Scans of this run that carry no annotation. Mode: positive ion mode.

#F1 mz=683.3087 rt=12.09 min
140.1070 ... 6, 221.1654 ... 3, 263.1177 ... 7, 266.1855 ... 20, 267.1884 ... 3, 291.1855 ... 4, 308.2082 ... 14, 309.1892 ... 4, 394.1407 ... 3, 396.1548 ... 3, 543.3171 ... 11, 544.3192 ... 4, 584.1899 ... 6, 585.3398 ... 47, 586.3439 ... 16, 587.3443 ... 3, 603.3494 ... 100, 604.3514 ... 31, 605.3616 ... 6

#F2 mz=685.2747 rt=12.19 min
130.0645 ... 5, 162.0551 ... 7, 222.0912 ... 30, 223.0936 ... 5, 263.1176 ... 100, 264.1208 ... 17, 266.1852 ... 6, 270.0876 ... 6, 279.0973 ... 11, 302.1133 ... 11, 303.1129 ... 9, 307.1073 ... 39, 308.1118 ... 7, 308.2083 ... 4, 320.1400 ... 8, 352.1021 ... 7, 396.1559 ... 50, 397.1575 ... 12, 412.1389 ... 6, 419.2082 ... 14, 453.1664 ... 15, 495.2253 ... 14, 585.3401 ... 14, 586.2036 ... 10, 586.3414 ... 11, 603.3503 ... 25, 604.3536 ... 18, 605.3564 ... 4

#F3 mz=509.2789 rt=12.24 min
170.1535 ... 100, 171.1570 ... 12, 213.0690 ... 16, 251.2103 ... 4, 269.2224 ... 21, 270.2262 ... 3, 297.2172 ... 12, 312.1407 ... 4, 352.7527 ... 7

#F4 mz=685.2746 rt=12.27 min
130.0654 ... 4, 162.0553 ... 6, 222.0914 ... 28, 223.0945 ... 4, 244.0968 ... 5, 263.1179 ... 100, 264.1208 ... 16, 270.0873 ... 4, 279.0970 ... 8, 302.1128 ... 11, 303.1126 ... 7, 307.1074 ... 40, 308.1109 ... 6, 320.1396 ... 10, 352.1021 ... 7, 396.1555 ... 45, 397.1576 ... 10, 412.1388 ... 6, 419.2073 ... 14, 452.1803 ... 4, 453.1679 ... 14, 454.1686 ... 4, 495.2239 ... 12, 585.3385 ... 6, 586.2043 ... 9, 603.3502 ... 9, 604.3506 ... 7, 685.2746 ... 4

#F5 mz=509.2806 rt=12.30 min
170.1537 ... 100, 171.1569 ... 11, 185.1284 ... 5, 213.0692 ... 13, 269.2229 ... 21, 297.2171 ... 8

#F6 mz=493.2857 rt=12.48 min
86.0963 ... 5, 111.9844 ... 2, 144.0109 ... 18, 154.1589 ... 100, 155.1620 ... 9, 185.1646 ... 40, 186.1673 ... 4, 213.0691 ... 70, 213.1592 ... 7, 214.0719 ... 9, 215.0659 ... 3, 253.2269 ... 30, 254.2311 ... 4, 281.2218 ... 16, 282.2260 ... 2, 312.1373 ... 9

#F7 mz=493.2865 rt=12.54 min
86.0963 ... 5, 111.9846 ... 3, 144.0112 ... 18, 154.1590 ... 100, 155.1622 ... 10, 185.1647 ... 40, 186.1685 ... 4, 213.0691 ... 72, 213.1596 ... 7, 214.0720 ... 8, 215.0665 ... 2, 253.2272 ... 31, 254.2308 ... 5, 281.2220 ... 15, 282.2260 ... 2, 312.1371 ... 9

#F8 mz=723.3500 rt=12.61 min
134.0965 ... 3, 167.0927 ... 6, 216.1043 ... 2, 295.1305 ... 5, 299.1493 ... 5, 488.2126 ... 2, 503.2259 ... 3, 515.2241 ... 6, 531.2188 ... 12, 532.2231 ... 3, 620.3182 ... 3, 648.3156 ... 6, 649.3080 ... 7, 650.3042 ... 2, 664.3120 ... 2, 692.3051 ... 100, 693.3086 ... 34, 694.3099 ... 6

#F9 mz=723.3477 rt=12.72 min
134.0957 ... 7, 167.0932 ... 9, 295.1297 ... 5, 299.1500 ... 7, 515.2268 ... 6, 531.2206 ... 11, 641.3276 ... 6, 642.3351 ... 6, 648.3144 ... 8, 649.3062 ... 9, 692.3051 ... 100, 693.3077 ... 36, 694.3136 ... 9

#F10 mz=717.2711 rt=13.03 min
140.1069 ... 7, 221.1631 ... 3, 266.1866 ... 20, 267.1901 ... 2, 291.1823 ... 3, 308.2081 ... 10, 309.1942 ... 4, 577.2781 ... 12, 578.2834 ... 3, 579.2720 ... 3, 619.3022 ... 56, 620.3050 ... 18, 621.2986 ... 14, 622.3041 ... 2, 637.3112 ... 100, 638.3167 ... 30, 639.3115 ... 25, 640.3185 ... 4

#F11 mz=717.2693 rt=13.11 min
140.1069 ... 7, 221.1653 ... 2, 266.1870 ... 20, 267.1885 ... 2, 291.1828 ... 3, 308.2075 ... 10, 309.1912 ... 4, 577.2789 ... 12, 578.2781 ... 4, 579.2781 ... 2, 619.3017 ... 60, 620.3048 ... 19, 621.3019 ... 14, 622.3028 ... 3, 637.3110 ... 100, 638.3154 ... 29, 639.3112 ... 27, 640.3098 ... 3

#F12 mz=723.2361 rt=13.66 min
281.1969 ... 9, 298.2235 ... 2, 643.2770 ... 100, 644.2807 ... 29, 645.2753 ... 44, 646.2775 ... 6

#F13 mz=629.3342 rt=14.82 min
100.1117 ... 100, 101.1149 ... 6, 126.1271 ... 4, 146.1174 ... 33, 162.1039 ... 29, 164.1012 ... 7, 174.1039 ... 6, 202.0990 ... 40, 203.1022 ... 3, 203.1387 ... 13, 204.0966 ... 8, 241.1540 ... 5, 243.1334 ... 3, 259.1205 ... 7, 269.1493 ... 22, 285.1367 ... 11, 287.1570 ... 5, 303.1469 ... 5, 309.1809 ... 34, 310.1832 ... 5, 386.2212 ... 4, 387.2081 ... 4, 404.2310 ... 36, 405.2323 ... 7, 406.2287 ... 10, 430.2471 ... 21, 431.2531 ... 5, 432.2438 ... 6

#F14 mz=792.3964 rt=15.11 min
100.1116 ... 100, 101.1151 ... 5, 146.1171 ... 40, 162.1042 ... 20, 164.1014 ... 4, 174.1035 ... 5, 202.0992 ... 46, 203.1023 ... 4, 203.1390 ... 14, 204.0958 ... 9, 241.1534 ... 4, 259.1207 ... 9, 269.1491 ... 15, 285.1362 ... 13, 287.1586 ... 6, 291.1692 ... 5, 303.1458 ... 5, 386.2196 ... 4, 387.2041 ... 4, 404.2308 ... 64, 405.2337 ... 13, 406.2276 ... 14, 430.2464 ... 38, 431.2485 ... 9, 432.2444 ... 9, 448.2572 ... 4, 472.2437 ... 8, 792.3979 ... 3

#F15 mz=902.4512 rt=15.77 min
597.4144 ... 5, 664.4924 ... 3, 682.5034 ... 25, 683.5059 ... 12, 684.5060 ... 2, 700.5110 ... 6, 701.5265 ... 3, 706.5131 ... 12, 707.5085 ... 8, 708.5157 ... 2, 724.5245 ... 100, 725.5248 ... 41, 726.5294 ... 7, 742.5323 ... 13, 743.5392 ... 6, 822.4932 ... 3

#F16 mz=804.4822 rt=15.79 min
503.4080 ... 5, 545.4286 ... 4, 664.4944 ... 15, 665.4918 ... 7, 682.5021 ... 10, 689.4838 ... 3, 706.5130 ... 100, 707.5160 ... 43, 708.5177 ... 7, 724.5225 ... 17, 725.5243 ... 7, 804.4799 ... 28

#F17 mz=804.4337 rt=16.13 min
100.1118 ... 100, 101.1150 ... 6, 145.1331 ... 2, 146.1174 ... 36, 147.1203 ... 2, 150.0910 ... 16, 162.1042 ... 34, 163.1083 ... 3, 164.1011 ... 6, 195.1125 ... 3, 206.0809 ... 4, 210.1487 ... 4, 245.1836 ... 2, 273.1711 ... 3, 285.1824 ... 5, 301.1671 ... 12, 302.1711 ... 2, 303.1632 ... 3, 319.1762 ... 5, 359.1595 ... 3, 369.1923 ... 3, 428.2643 ... 3, 446.2776 ... 63, 447.2812 ... 15, 448.2755 ... 16, 496.2579 ... 6, 623.3578 ... 3

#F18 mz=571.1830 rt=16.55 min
135.0804 ... 32, 394.1027 ... 9, 422.0935 ... 6, 479.1884 ... 26, 480.1593 ... 7, 482.2658 ... 5, 489.1706 ... 6, 498.2802 ... 12, 507.1836 ... 100, 508.1873 ... 28, 509.1822 ... 13, 543.1865 ... 8, 571.1818 ... 33

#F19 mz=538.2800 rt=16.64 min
104.1067 ... 80, 105.1099 ... 4, 184.0732 ... 100, 185.0762 ... 6, 249.1484 ... 3, 258.1093 ... 3, 506.2521 ... 6, 520.2661 ... 4, 538.2780 ... 35

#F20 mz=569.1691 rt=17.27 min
394.1366 ... 2, 420.0787 ... 4, 477.1387 ... 3, 477.1660 ... 2, 478.1437 ... 4, 487.1584 ... 4, 503.1537 ... 2, 505.1685 ... 100, 506.1711 ... 23, 507.1675 ... 9, 551.1548 ... 3, 569.1671 ... 20

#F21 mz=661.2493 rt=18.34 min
138.0906 ... 5, 249.0704 ... 4, 403.1808 ... 7, 486.2192 ... 5, 512.2296 ... 4, 514.2127 ... 3, 527.1718 ... 3, 552.2292 ... 3, 553.2275 ... 4, 569.2575 ... 13, 570.2242 ... 11, 571.2322 ... 4, 579.2362 ... 9, 580.2290 ... 5, 595.2350 ... 4, 597.2493 ... 100, 598.2535 ... 35, 599.2556 ... 9, 661.2480 ... 40

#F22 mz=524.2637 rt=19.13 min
137.0596 ... 8, 216.0628 ... 3, 231.1739 ... 3, 249.1841 ... 9, 277.1796 ... 100, 278.1830 ... 16, 320.2210 ... 6, 351.2166 ... 55, 352.2198 ... 11, 383.2428 ... 4, 431.1828 ... 14, 432.1866 ... 4, 474.2271 ... 3, 492.2355 ... 4

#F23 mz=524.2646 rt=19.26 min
133.0862 ... 5, 137.0590 ... 9, 225.1961 ... 8, 249.1866 ... 8, 277.1793 ... 100, 278.1833 ... 21, 320.2220 ... 6, 351.2165 ... 54, 352.2193 ... 12, 431.1859 ... 14, 478.3081 ... 5

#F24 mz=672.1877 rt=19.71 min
89.0601 ... 19, 102.0671 ... 39, 111.0723 ... 5, 113.0598 ... 5, 117.0908 ... 9, 124.0805 ... 29, 131.0700 ... 10, 133.0854 ... 100, 134.0884 ... 6, 144.0770 ... 6, 146.0937 ... 21, 155.0990 ... 10, 168.1069 ... 9, 175.0961 ... 6, 177.1120 ... 39, 199.1248 ... 7, 221.1386 ... 13, 427.1172 ... 8, 558.1467 ... 8

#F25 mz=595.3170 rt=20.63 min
104.1075 ... 3, 114.1026 ... 9, 133.0855 ... 5, 163.0752 ... 4, 184.0733 ... 32, 196.1809 ... 5, 250.2277 ... 100, 251.2312 ... 14, 258.2798 ... 5, 266.2227 ... 42, 267.2253 ... 6, 294.2162 ... 6, 353.2900 ... 16, 354.2930 ... 4, 456.2820 ... 9, 457.2888 ... 3

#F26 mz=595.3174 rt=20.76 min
114.1024 ... 13, 163.0743 ... 4, 184.0739 ... 3, 196.1807 ... 5, 250.2277 ... 100, 251.2299 ... 14, 261.1124 ... 2, 266.2223 ... 51, 267.2263 ... 8, 294.2167 ... 6, 309.3030 ... 4, 353.2899 ... 17, 354.2918 ... 3, 456.2853 ... 10

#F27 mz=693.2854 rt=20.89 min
114.1023 ... 3, 163.0757 ... 2, 196.1800 ... 4, 250.2279 ... 72, 251.2312 ... 11, 261.1143 ... 2, 266.2225 ... 34, 267.2262 ... 4, 294.2187 ... 6, 309.3012 ... 4, 353.2911 ... 50, 354.2947 ... 12, 456.2856 ... 100, 457.2878 ... 25, 458.2921 ... 3, 474.2968 ... 17, 475.2993 ... 4, 515.3603 ... 6, 533.3667 ... 3, 536.2455 ... 3, 595.3152 ... 10, 596.3174 ... 3, 613.3282 ... 4

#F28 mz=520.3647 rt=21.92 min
104.1074 ... 5, 149.0230 ... 16, 184.0724 ... 6, 236.1502 ... 4, 249.1126 ... 14, 250.1151 ... 3, 520.3636 ... 100

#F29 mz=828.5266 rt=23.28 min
320.1819 ... 5, 606.3956 ... 10, 828.5228 ... 100

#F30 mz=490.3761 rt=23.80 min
104.1068 ... 62, 124.9993 ... 3, 132.1010 ... 2, 184.0730 ... 100, 258.1108 ... 3, 311.2588 ... 4, 476.3124 ... 7, 490.3741 ... 20

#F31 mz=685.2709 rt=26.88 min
327.1167 ... 25, 328.1200 ... 5, 539.2566 ... 4, 565.2806 ... 40, 566.2859 ... 18, 579.2598 ... 4, 593.2259 ... 8, 594.2253 ... 4, 597.2589 ... 10, 598.2675 ... 100, 599.2699 ... 35, 600.2675 ... 8, 625.2526 ... 9, 626.2564 ... 5, 639.2803 ... 13, 640.2851 ... 6, 653.2481 ... 18, 654.2550 ... 9, 685.2737 ... 55

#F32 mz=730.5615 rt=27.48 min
111.1171 ... 3, 117.0900 ... 13, 133.0854 ... 15, 155.0986 ... 5, 175.1335 ... 5, 177.1113 ... 9, 184.0731 ... 100, 185.0757 ... 10, 237.0791 ... 11, 656.5481 ... 6, 730.5567 ... 6

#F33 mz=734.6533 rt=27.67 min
89.0594 ... 3, 95.0856 ... 3, 97.1009 ... 7, 101.0594 ... 3, 107.0700 ... 4, 109.1004 ... 3, 111.1165 ... 5, 117.0907 ... 4, 125.1323 ... 3, 131.0695 ... 6, 133.0856 ... 5, 145.0855 ... 11, 163.0963 ... 8, 181.1069 ... 4, 184.0726 ... 7, 236.1492 ... 12, 237.1324 ... 4, 237.1510 ... 3, 255.1426 ... 4, 456.3680 ... 5, 457.3705 ... 3, 474.3791 ... 39, 475.3825 ... 22, 476.3368 ... 4, 476.3835 ... 4, 494.3473 ... 14, 495.3495 ... 9, 732.5781 ... 100

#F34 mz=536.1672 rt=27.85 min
147.0647 ... 13, 149.0441 ... 16, 167.0551 ... 7, 224.2364 ... 10, 236.2371 ... 100, 237.2402 ... 14, 239.0948 ... 7, 254.2478 ... 15, 276.2701 ... 14, 281.0512 ... 26, 282.0520 ... 9, 299.0620 ... 31, 300.0632 ... 9, 301.0592 ... 5, 326.9668 ... 5, 415.0358 ... 11

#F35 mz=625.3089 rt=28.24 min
463.2124 ... 1, 490.2366 ... 1, 491.2077 ... 4, 492.2107 ... 1, 506.2322 ... 1, 518.2299 ... 1, 522.2610 ... 1, 550.2578 ... 1, 551.2652 ... 25, 552.2682 ... 8, 553.2730 ... 1, 578.2526 ... 21, 579.2559 ... 6, 580.2599 ... 1, 593.2758 ... 11, 594.2792 ... 4, 595.2844 ... 1, 625.3024 ... 100

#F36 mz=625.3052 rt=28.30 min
463.2130 ... 1, 475.2118 ... 1, 490.2415 ... 1, 491.2097 ... 4, 492.2123 ... 1, 506.2336 ... 1, 518.2312 ... 1, 522.2612 ... 1, 550.2605 ... 1, 551.2652 ... 22, 552.2678 ... 7, 553.2748 ... 1, 578.2527 ... 19, 579.2547 ... 6, 580.2582 ... 1, 593.2765 ... 10, 594.2783 ... 3, 595.2883 ... 1, 625.3023 ... 100

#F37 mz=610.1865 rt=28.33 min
147.0652 ... 9, 149.0447 ... 12, 167.0550 ... 6, 221.0841 ... 25, 222.0851 ... 4, 225.0419 ... 2, 239.0944 ... 24, 240.0958 ... 4, 266.9985 ... 12, 267.9992 ... 3, 281.0509 ... 17, 282.0504 ... 4, 285.0090 ... 13, 286.0089 ... 3, 299.0611 ... 17, 300.0619 ... 4, 355.0694 ... 100, 356.0701 ... 28, 357.0678 ... 13, 373.0807 ... 2, 400.9835 ... 8, 401.9849 ... 3, 415.0358 ... 8, 416.0362 ... 3, 418.9962 ... 4, 489.0559 ... 2

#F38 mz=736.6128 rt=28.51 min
102.1278 ... 5, 117.0904 ... 5, 133.0860 ... 7, 184.0726 ... 100, 185.0748 ... 10, 474.3825 ... 6, 500.3929 ... 5, 736.6082 ... 52

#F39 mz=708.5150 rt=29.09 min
439.2038 ... 2, 495.2661 ... 32, 496.2697 ... 8, 551.3292 ... 82, 552.3336 ... 25, 553.3348 ... 3, 607.3917 ... 100, 608.3955 ... 37, 609.3993 ... 5, 663.4551 ... 45, 664.4574 ... 19, 665.4627 ... 4

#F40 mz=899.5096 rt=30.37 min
561.2496 ... 26, 562.2527 ... 10, 589.2457 ... 25, 590.2471 ... 10, 621.2707 ... 100, 622.2758 ... 36, 623.2779 ... 6, 639.2819 ... 82, 640.2852 ... 31, 641.2923 ... 5, 881.4814 ... 10, 882.4910 ... 10

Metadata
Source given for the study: freshwater phytoplankton environmental sample
Instrument: impact
Preparation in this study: Freeze-dried plankton biomass (~20 mg) ground and extracted 3x with 75% MeOH, evaporated, dissolved in DMSO (4 mg/mL). UHPLC C18 Kinetex column, water/acetonitrile with 0.1% formic acid, Bruker Impact HD ESI-QTOF MS/MS.
Run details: extract: 75% methanol in water; setting: eutrophic fishpond; material: plankton net biomass from pond surface water; method: C18 reversed-phase, ESI positive, Bruker Impact HD QTOF
Data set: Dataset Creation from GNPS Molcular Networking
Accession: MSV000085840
